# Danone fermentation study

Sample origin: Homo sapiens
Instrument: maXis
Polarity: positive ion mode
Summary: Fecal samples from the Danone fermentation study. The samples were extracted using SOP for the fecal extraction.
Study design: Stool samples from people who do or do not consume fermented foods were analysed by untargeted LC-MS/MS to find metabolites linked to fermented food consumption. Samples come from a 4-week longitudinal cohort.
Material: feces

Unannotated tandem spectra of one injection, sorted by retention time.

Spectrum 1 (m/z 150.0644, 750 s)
105.034 999
106.034 109
122.019 139
126.973 83
127.012 97
148.115 80
150.060 901

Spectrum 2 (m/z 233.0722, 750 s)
97.065 150
105.038 633
113.929 131
140.095 202
150.940 196
154.965 144
163.893 196
172.944 176
173.923 150
179.000 137
183.072 248
186.937 170
187.112 150
192.961 183
198.011 118
209.063 470
210.038 163
210.940 215
211.937 144
215.020 999
218.072 137
229.920 163

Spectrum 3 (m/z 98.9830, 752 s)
74.950 50
80.972 37
87.005 367
90.946 37
92.953 56
96.006 197
98.983 999

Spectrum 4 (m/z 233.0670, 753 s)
105.030 999
114.944 353
160.992 372
164.982 627
170.913 470
179.000 451
191.031 431
191.935 431
197.006 411
199.909 411
204.969 411
206.931 411
209.977 568
210.966 333
211.941 842
215.018 784
218.076 353

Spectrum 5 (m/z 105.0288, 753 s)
77.039 103
95.047 77
105.031 999

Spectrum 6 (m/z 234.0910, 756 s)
79.052 118
106.032 173
118.031 229
130.967 118
152.905 139
154.954 250
170.911 160
180.001 208
187.929 222
188.921 173
189.002 166
190.959 187
193.924 166
194.889 180
194.976 153
204.948 194
211.942 999
212.950 229
215.020 173
226.163 229
227.963 201
232.252 146

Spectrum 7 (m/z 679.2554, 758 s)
145.022 28
149.052 33
289.931 35
327.968 49
337.104 588
337.835 20
338.119 90
343.400 23
364.988 44
365.134 999
366.141 233
367.140 45
370.024 24
392.841 23
406.040 28
412.879 28
423.113 45
436.081 28
436.934 41
468.004 26
483.880 24
494.093 32
528.901 26
548.433 31
566.044 23
574.285 41
602.902 20
608.641 37
617.817 22
622.158 22
634.934 36
635.328 33
642.723 23
649.025 27
658.347 27
677.253 22

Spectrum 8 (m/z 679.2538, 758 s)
105.029 39
139.012 31
149.059 62
179.000 34
189.908 34
219.051 27
281.852 27
318.968 25
335.108 24
337.105 677
338.118 88
348.118 43
352.009 28
353.951 24
365.083 88
365.135 999
366.139 198
367.144 55
368.784 28
381.008 21
384.928 34
421.210 40
429.006 21
432.927 24
464.044 28
467.007 23
496.985 35
497.220 35
511.892 31
530.314 24
533.012 23
543.748 35
551.471 35
578.195 29
597.900 27
600.384 39

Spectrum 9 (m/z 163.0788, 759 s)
105.032 890
117.976 72
118.941 57
126.962 74
136.952 40
139.981 69
142.985 101
163.075 999

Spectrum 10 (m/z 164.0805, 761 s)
100.990 116
105.032 999
106.036 84
118.935 132
118.954 72
122.059 100
126.962 84
131.969 92
135.039 116
137.109 64
145.058 160
152.041 112
164.078 205

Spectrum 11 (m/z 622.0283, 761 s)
105.030 71
198.993 65
208.961 68
212.908 86
228.958 59
245.944 113
246.918 68
252.934 89
269.947 77
288.931 89
299.120 59
304.975 54
309.959 116
312.359 80
313.013 74
331.961 65
353.903 68
365.138 54
384.758 54
395.965 71
399.063 62
417.984 68
426.874 62
427.429 68
434.067 65
462.875 71
478.005 80
499.755 62
507.856 65
524.736 101
534.727 56
563.563 56
564.678 65
586.856 65
601.497 98
622.025 999

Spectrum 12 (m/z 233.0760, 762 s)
84.963 23
101.934 24
105.032 131
129.053 24
147.036 22
154.989 28
160.989 24
170.914 19
174.937 18
179.002 29
183.001 21
186.932 22
188.929 36
197.004 18
209.065 55
215.020 66
217.934 22
220.084 26
228.955 19
233.078 999

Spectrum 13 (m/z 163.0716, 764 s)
84.959 88
95.047 65
105.032 668
163.073 999

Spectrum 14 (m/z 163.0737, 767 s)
92.054 77
96.051 60
105.033 758
106.036 146
117.978 77
163.073 999

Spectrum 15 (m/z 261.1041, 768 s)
111.079 761
121.101 571
149.059 999
150.977 381
159.113 523
166.995 595
207.015 523
207.139 761
214.870 571
219.972 381
237.998 476
259.125 571

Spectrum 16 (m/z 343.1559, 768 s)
77.037 39
105.010 27
105.031 481
106.035 111
116.861 53
141.954 21
149.054 41
162.845 37
163.010 44
163.075 999
164.079 247
164.168 35
179.000 28
214.985 36
215.015 32
254.937 23
283.022 117
285.036 31
286.927 29
294.930 28
315.045 29
320.945 23
326.015 25
331.206 28

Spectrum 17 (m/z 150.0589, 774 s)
77.037 166
88.045 83
100.131 66
105.032 999
106.037 60
122.019 66
127.995 116
128.016 53
131.046 76
131.925 76
150.062 687

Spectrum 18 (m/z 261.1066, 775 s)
193.098 66
195.866 74
215.025 119
220.921 58
221.994 58
224.990 55
257.917 58
261.110 999

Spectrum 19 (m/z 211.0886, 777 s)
78.042 34
84.954 28
97.026 41
105.033 389
106.035 205
137.969 25
149.058 999
150.064 126
170.919 64
181.956 42
188.925 45
193.930 78
197.010 44
207.963 33

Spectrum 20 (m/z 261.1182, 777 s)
105.029 536
106.033 487
154.939 463
161.988 439
178.946 414
200.203 682
214.028 999
215.921 609
225.183 560
251.010 414
256.880 390
256.936 414

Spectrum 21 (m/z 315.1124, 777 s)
105.033 106
149.059 999
150.063 101

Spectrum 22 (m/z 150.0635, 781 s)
83.045 61
84.958 73
98.996 103
104.006 100
105.033 605
106.036 88
126.970 118
131.926 73
131.999 100
132.937 67
140.949 136
144.957 64
150.061 999

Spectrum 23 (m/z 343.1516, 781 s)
105.032 165
163.074 999
164.075 139
282.079 24
283.030 67
314.049 24
317.002 30
